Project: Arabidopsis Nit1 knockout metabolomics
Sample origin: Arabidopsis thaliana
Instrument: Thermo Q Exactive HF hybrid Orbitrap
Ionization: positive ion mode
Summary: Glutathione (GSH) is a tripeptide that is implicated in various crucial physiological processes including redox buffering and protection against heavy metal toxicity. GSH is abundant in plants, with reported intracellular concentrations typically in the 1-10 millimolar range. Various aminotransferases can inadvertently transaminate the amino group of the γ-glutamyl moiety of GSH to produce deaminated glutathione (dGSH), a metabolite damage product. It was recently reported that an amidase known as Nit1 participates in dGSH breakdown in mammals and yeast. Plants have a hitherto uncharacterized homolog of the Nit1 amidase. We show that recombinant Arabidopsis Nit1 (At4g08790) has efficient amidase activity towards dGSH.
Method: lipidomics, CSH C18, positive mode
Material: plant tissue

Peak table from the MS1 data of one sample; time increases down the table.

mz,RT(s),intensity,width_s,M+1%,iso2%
245.2267,500,3.1e6,5,19,-
339.3051,500,2.4e6,3,-,-
724.6350,500,2.4e6,5,-,-
391.3362,500,2.3e6,4,27,-
421.3834,500,2.3e6,4,-,-
712.6415,500,2.2e6,4,54,-
355.3363,500,1.8e6,4,-,-
701.6710,500,1.8e6,4,-,-
299.2736,500,1.6e6,3,17,-
738.6052,500,1.6e6,7,-,-
863.6742,500,1.6e6,4,76,-
457.3835,500,1.3e6,3,35,-
229.1954,500,1.3e6,3,-,-
503.4614,500,1.3e6,4,-,-
261.2580,500,1.1e6,5,-,-
693.7813,500,1.1e6,5,-,-
243.2111,500,9.8e5,4,-,-
587.5554,500,9.4e5,4,-,-
383.3680,500,8.3e5,4,-,-
694.7351,500,5.4e5,4,-,-
601.5617,500,4.9e5,3,-,-
693.8013,500,1.5e6,5,-,-
740.6913,500,1.4e6,6,-,-
287.2736,500,1.2e6,4,-,-
741.7460,500,9.2e5,4,-,-
694.7549,500,6.9e5,5,-,-
259.2424,501,4.5e6,4,29,-
203.1797,501,4.2e6,5,11,-
177.1640,501,3.7e6,5,11,-
231.2110,501,3.1e6,5,13,-
743.6822,501,2.4e6,5,59,-
693.8118,501,1.4e6,4,-,-
491.4615,501,1.4e6,3,-,-
529.4770,501,1.2e6,3,-,-
435.3989,501,8.4e5,5,-,-
151.1483,501,5.2e5,5,-,-
395.3676,501,4.8e6,4,29,-
463.4304,501,4.3e6,4,44,-
545.5088,501,4.1e6,4,34,-
163.1483,501,4.0e6,3,9,-
353.3206,501,3.8e6,3,14,-
273.2580,501,3.7e6,5,24,-
285.2579,501,3.4e6,5,12,-
135.1169,501,3.3e6,4,-,-
407.3677,501,3.0e6,5,33,-
475.4305,501,3.0e6,3,36,-
449.4144,501,2.9e6,3,-,-
257.2266,501,2.9e6,4,-,-
325.2895,501,2.4e6,5,-,-
271.2423,501,2.4e6,4,-,-
313.2891,501,2.3e6,4,21,-
749.6226,501,2.2e6,6,72,-
219.2110,501,2.2e6,3,-,-
137.1326,501,2.1e6,5,-,-
489.4458,501,2.0e6,4,26,-
147.1169,501,2.0e6,3,-,-
175.1484,501,1.9e6,2,-,-
161.1326,501,1.9e6,4,-,-
170.4053,501,1.8e6,3,-,-
461.4149,501,1.8e6,4,-,-
423.3990,501,1.7e6,5,-,-
393.3521,501,1.7e6,5,25,-
557.5086,501,1.7e6,3,-,-
517.4773,501,1.6e6,2,-,-
133.1013,501,1.5e6,4,-,-
329.3207,501,1.5e6,3,-,-
450.4181,501,1.5e6,2,-,-
543.4933,501,1.3e6,2,-,-
170.4098,501,1.3e6,3,-,-
367.3364,501,1.3e6,4,-,-
462.4178,501,1.2e6,2,-,-
123.1169,501,1.2e6,2,-,-
159.1169,501,1.2e6,2,-,-
740.6801,501,1.2e6,4,-,-
573.5393,501,1.2e6,4,-,-
170.6563,501,1.1e6,4,-,-
128.0621,501,1.1e6,4,-,-
585.5393,501,1.1e6,4,-,-
304.2072,501,1.1e6,3,-,-
247.2423,501,1.0e6,3,-,-
492.4655,501,1.0e6,4,-,-
519.4922,501,9.8e5,2,-,-
356.3397,501,9.5e5,2,-,-
1163.0082,501,9.2e5,4,-,-
180.4034,501,9.1e5,4,-,-
233.2267,501,9.1e5,2,-,-
422.3869,501,8.5e5,3,-,-
170.6604,501,7.6e5,4,-,-
694.7672,501,6.3e5,4,-,-
301.2894,501,5.7e5,5,-,-
174.6624,501,5.5e5,4,-,-
737.6002,501,2.9e6,6,-,-
721.9820,501,1.1e6,3,-,-
188.0547,501,1.1e6,3,-,-
722.9960,501,5.1e5,3,-,-
215.1798,502,6.5e5,4,-,-
304.2123,502,9.5e5,5,-,-
784.5501,502,7.6e5,3,37,-
779.5846,503,1.2e6,3,-,-
689.5873,503,5.3e5,2,-,-
698.5893,503,1.7e6,4,48,-
812.6561,503,1.5e6,4,71,-
1034.2910,503,1.3e6,4,-,-
817.6116,503,8.1e5,2,-,-
803.7105,503,5.7e5,2,-,-
214.1005,504,1.0e6,2,-,-
1052.3577,504,1.0e6,3,-,-
981.3260,505,2.5e6,2,-,-
245.3154,505,2.3e6,4,7,-
981.3725,505,1.6e6,3,-,-
245.0735,505,1.5e6,4,-,-
245.5732,505,1.4e6,4,27,-
245.3236,505,1.4e6,4,52,-
131.1626,505,2.2e6,19,-,-
965.2552,505,1.0e6,4,81,94
1053.3572,505,6.1e5,3,-,-
245.0655,506,2.5e6,4,-,-
1008.2911,506,2.3e6,4,84,48
245.5651,506,2.2e6,4,32,-
1007.2908,506,2.0e6,4,-,-
245.8150,506,1.3e6,4,22,-
1035.2910,506,9.4e5,4,-,-
741.6164,506,5.8e5,3,-,-
719.6114,506,3.6e6,3,50,-
697.6296,506,3.1e6,3,46,-
1031.2905,506,2.4e6,4,88,92
679.6188,506,1.4e6,4,55,-
414.2703,506,6.0e5,2,-,-
742.6850,507,6.1e5,2,-,-
131.1629,507,1.9e6,4,-,-
941.6528,508,2.9e6,4,66,24
658.6142,508,9.4e5,4,53,-
696.6876,509,1.8e6,4,49,13
216.1544,509,1.1e6,4,20,-
951.7379,509,1.1e6,3,69,27
216.1611,509,6.8e5,3,-,-
902.5889,509,6.4e5,3,61,41
216.4052,509,6.3e5,3,-,-
638.5882,509,4.8e5,4,-,-
746.6824,510,1.3e6,4,52,13
700.6624,510,5.0e5,5,57,-
660.6297,510,8.7e5,4,44,-
708.6878,510,5.1e5,4,49,-
895.6799,511,4.2e6,4,71,20
892.7312,511,2.7e6,4,-,-
795.6299,511,2.2e6,5,75,23
817.6119,511,2.2e6,4,59,16
295.2273,511,6.2e5,6,-,-
214.1020,512,1.3e6,11,-,-
800.7292,513,2.2e6,5,56,19
893.7339,513,5.7e5,4,-,-
666.5832,513,1.8e6,4,36,15
676.6043,513,6.5e5,4,-,-
677.6065,513,4.9e5,4,-,-
805.6843,513,4.8e5,5,-,-
240.2689,513,1.8e6,4,19,-
836.7294,514,1.4e6,3,74,21
597.4888,514,1.3e6,2,46,-
599.5047,514,1.2e6,2,41,-
522.5620,514,5.2e5,4,45,-
129.1024,514,5.0e5,11,-,-
766.6513,517,2.9e6,7,55,-
710.6461,517,1.9e6,3,55,-
324.2173,517,1.3e6,17,-,-
747.6089,517,7.7e5,9,-,-
413.2668,518,1.6e6,9,26,-
715.6018,518,1.2e6,4,53,-
395.3677,518,9.8e5,8,31,-
748.6126,518,6.0e5,8,-,-
1015.8106,518,5.6e5,5,-,-
397.3835,518,2.1e6,5,33,-
626.5881,518,5.2e5,4,39,-
214.1020,518,1.4e6,11,-,-
214.1090,518,5.1e5,6,-,-
712.6613,520,1.2e6,4,47,-
721.6276,520,5.5e5,5,59,-
1040.2834,520,5.5e5,3,82,79
1016.8464,521,1.8e6,4,79,33
792.6122,521,1.4e6,3,69,19
675.5896,521,1.2e6,4,43,-
670.6357,521,1.2e6,4,44,12
681.6348,521,8.1e5,5,59,-
635.5984,521,7.0e5,3,47,-
445.3683,521,6.0e5,7,-,-
1021.7997,521,5.7e5,2,-,-
846.7197,521,5.0e5,6,77,-
383.3678,521,4.9e5,4,29,-
439.3940,522,3.1e6,4,36,-
421.3834,522,2.3e6,4,34,-
734.6459,522,1.9e6,4,55,18
367.2678,522,7.1e5,25,-,-
739.6015,523,2.5e6,4,59,15
151.0756,523,1.2e6,4,-,-
277.2167,523,7.0e5,5,24,-
750.6312,523,3.0e6,3,-,-
191.1069,523,2.1e6,3,17,-
772.6138,523,2.1e6,5,-,-
789.5949,523,2.0e6,3,60,20
719.6907,523,1.3e6,3,25,-
749.6237,523,1.1e6,3,-,-
423.3998,523,9.0e5,4,29,-
191.0706,523,8.8e5,8,8,-
205.1226,523,8.6e5,3,-,-
192.1632,523,8.4e5,3,-,-
601.4986,523,8.4e5,3,42,-
633.5980,523,8.0e5,4,51,-
1010.8552,523,7.8e5,5,-,-
397.3108,523,7.6e5,3,28,-
479.3933,523,7.1e5,10,-,-
465.3738,523,7.0e5,3,34,-
533.4366,523,6.9e5,3,45,-
783.7026,523,6.5e5,4,71,-
395.2950,523,6.1e5,3,33,-
536.4384,523,5.8e5,3,40,-
669.5612,523,5.7e5,3,55,-
491.3889,523,5.4e5,3,-,-
477.4463,523,5.4e5,3,39,-
192.1688,523,5.1e5,3,-,-
355.2637,523,5.0e5,3,-,-
192.4140,523,4.9e5,3,-,-
205.1955,523,4.8e5,3,-,-
920.3124,524,2.0e6,3,87,76
295.2273,524,1.2e6,6,22,-
691.6038,524,7.3e5,4,42,-
714.6564,524,6.1e5,6,-,-
393.2913,524,4.8e5,18,-,-
675.5856,525,1.7e6,3,41,-
259.2423,525,4.8e5,6,-,-
636.6453,526,3.2e6,4,51,14
639.5122,526,2.1e6,2,42,11
367.3364,526,2.0e6,3,28,-
409.3835,526,1.6e6,4,39,-
704.6355,526,1.4e6,3,58,18
862.6182,526,1.3e6,3,78,28
415.4304,526,1.2e6,4,34,-
634.5567,526,1.2e6,3,52,7
209.0811,526,1.0e6,3,15,-
880.6285,526,9.9e5,5,73,25
709.5906,526,8.2e5,3,48,-
840.6127,526,5.0e5,5,63,-
129.1024,526,4.8e5,16,-,-
680.5986,526,9.5e5,4,60,17
637.5566,526,6.7e5,4,41,-
722.7035,526,6.2e5,5,-,-
279.1528,527,7.8e5,7,-,-
214.0803,527,1.5e6,26,-,-
214.1057,528,5.7e5,11,-,-
782.6466,529,9.7e5,6,56,19
1021.8009,529,8.0e5,6,73,34
543.4932,529,6.9e5,6,45,-
811.6963,529,6.2e5,4,38,-
141.0006,530,4.6e6,9,8,-
214.1019,530,1.4e6,6,-,-
214.0743,531,7.6e5,20,-,-
1057.1643,531,6.4e5,3,-,-
131.1626,532,2.5e6,12,-,-
1126.3733,532,1.3e6,3,55,30
1039.2767,532,1.1e6,3,90,82
1124.3774,532,1.1e6,4,98,-
263.8198,532,2.6e6,3,-,-
264.0694,532,2.5e6,3,33,-
865.6894,532,2.4e6,4,53,-
263.5698,532,2.4e6,3,-,-
1082.3122,532,1.9e6,4,97,70
1055.4319,532,1.9e6,3,82,56
1081.3109,532,1.7e6,4,-,-
1105.3104,532,1.6e6,3,108,102
860.7338,532,1.5e6,5,66,22
264.3192,532,1.5e6,3,21,-
263.8288,532,1.5e6,3,-,-
264.0784,532,1.4e6,3,37,-
263.5789,532,1.4e6,3,-,-
866.7276,532,1.1e6,4,75,36
264.3283,532,8.4e5,3,21,-
1057.4002,532,8.3e5,3,-,-
871.6793,532,7.3e5,4,73,-
652.6400,532,9.5e5,4,44,-
397.3835,534,2.1e6,4,27,-
214.1009,534,1.2e6,7,-,-
708.6304,535,1.5e6,4,45,-
806.6283,535,1.5e6,4,74,22
919.7510,535,6.4e5,3,-,-
913.6691,536,9.5e5,3,57,26
920.7700,536,7.4e5,3,67,28
962.8196,536,5.2e5,3,67,50
543.4933,536,5.0e5,6,44,-
764.6358,538,7.4e5,6,60,-
704.6354,538,3.8e6,8,57,18
611.5563,538,8.7e5,6,47,-
191.0707,538,8.4e5,3,-,-
798.7136,538,7.3e5,8,-,-
413.2667,538,2.1e6,15,-,-
901.7426,538,5.2e5,6,86,32
614.5888,538,5.2e5,4,62,-
214.0804,539,1.6e6,14,-,-
226.9516,539,7.3e5,22,-,-
414.2702,540,5.7e5,12,-,-
216.9231,540,5.5e5,15,-,-
744.6669,540,1.3e6,4,60,17
1016.8453,542,3.2e6,4,76,30
1021.7999,542,1.7e6,4,76,34
209.0812,542,1.0e6,10,-,-
684.6301,542,6.6e5,3,47,-
814.6542,542,5.8e5,4,69,24
746.0024,542,5.0e5,2,98,-
167.0341,542,4.8e5,10,-,-
141.0006,543,4.1e6,16,-,-
214.1016,543,1.4e6,17,-,-
214.1056,543,6.4e5,14,-,-
756.7026,545,3.4e6,3,58,14
686.6458,545,2.7e6,3,49,-
413.3783,545,8.5e5,3,-,-
956.8075,545,8.2e5,3,72,23
1043.8422,545,6.4e5,3,80,43
854.7246,545,4.9e5,2,79,-
747.6079,545,7.3e5,5,-,-
688.6614,546,1.7e6,4,40,-
1114.3012,546,5.0e5,3,99,-
763.6768,547,1.8e6,5,62,17
758.6795,547,8.5e5,4,70,-
748.6120,547,4.9e5,5,-,-
271.2423,547,9.4e5,5,-,-
177.1640,547,1.5e6,4,-,-
423.3993,547,8.8e5,4,-,-
367.3363,547,7.8e5,4,-,-
159.1170,547,6.1e5,3,-,-
1038.8853,547,5.3e5,5,-,-
121.1014,547,5.0e5,2,-,-
196.1858,548,5.0e6,5,16,-
409.3834,548,3.5e6,5,35,-
545.5088,548,3.4e6,5,-,-
196.4365,548,3.1e6,5,-,-
477.4461,548,2.8e6,5,42,-
805.6621,548,2.8e6,6,63,-
189.1640,548,2.6e6,4,-,-
149.1327,548,2.5e6,4,10,-
811.7450,548,2.4e6,5,-,-
191.1796,548,2.3e6,5,-,-
381.3520,548,2.2e6,4,30,-
667.6181,548,2.2e6,4,54,-
205.1954,548,1.9e6,4,-,-
599.5558,548,1.6e6,5,47,-
203.1797,548,1.6e6,4,-,-
744.6671,548,1.5e6,7,53,-
231.2109,548,1.5e6,4,-,-
463.4304,548,1.5e6,5,33,-
613.5716,548,1.5e6,4,48,-
163.1483,548,1.4e6,5,-,-
245.2267,548,1.4e6,4,11,-
285.2580,548,1.4e6,4,16,-
135.1170,548,1.3e6,4,-,-
257.2267,548,1.1e6,4,-,-
313.2893,548,1.1e6,4,22,-
786.6551,548,1.1e6,5,-,-
353.3208,548,1.0e6,4,-,-
742.6207,548,1.0e6,4,-,-
407.3676,548,9.9e5,4,20,-
747.6810,548,9.5e5,2,50,-
758.5512,548,9.2e5,5,-,-
557.5087,548,8.1e5,3,30,-
287.2737,548,7.3e5,4,-,-
785.1312,548,7.2e5,3,69,-
393.3520,548,6.7e5,5,-,-
261.2580,548,6.7e5,3,-,-
197.4189,548,6.7e5,5,-,-
759.5082,548,6.7e5,3,-,-
813.3492,548,6.6e5,4,-,-
848.6512,548,6.2e5,5,-,-
461.4149,548,6.1e5,4,33,-
187.4208,548,5.9e5,4,-,-
597.5408,548,5.7e5,3,-,-
383.3679,548,5.3e5,1,-,-
133.1013,548,5.3e5,5,-,-
175.1484,548,5.0e5,4,-,-
341.3207,548,3.9e6,4,26,-
327.3050,548,3.3e6,4,32,-
395.3677,548,3.0e6,4,30,-
217.1953,548,2.7e6,5,21,-
449.4148,548,2.5e6,4,40,-
259.2423,548,2.3e6,4,-,-
421.3834,548,1.9e6,5,42,-
273.2580,548,1.6e6,5,18,-
531.4931,548,1.3e6,5,51,-
355.3365,548,1.1e6,3,22,-
339.3050,548,1.1e6,4,24,-
489.4460,548,9.5e5,4,52,-
529.4774,548,9.2e5,4,-,-
137.1326,548,8.9e5,3,-,-
325.2895,548,7.5e5,4,-,-
559.5243,548,7.5e5,3,35,-
161.1326,548,7.4e5,5,-,-
147.1170,548,6.6e5,3,-,-
299.2738,548,6.2e5,5,-,-
219.2110,548,6.0e5,4,-,-
435.3990,548,6.0e5,3,-,-
736.6612,548,5.2e5,4,-,-
517.4774,549,8.6e5,4,-,-
123.1170,549,4.9e5,4,-,-
812.7504,549,1.5e6,5,-,-
812.2960,549,9.2e5,5,-,-
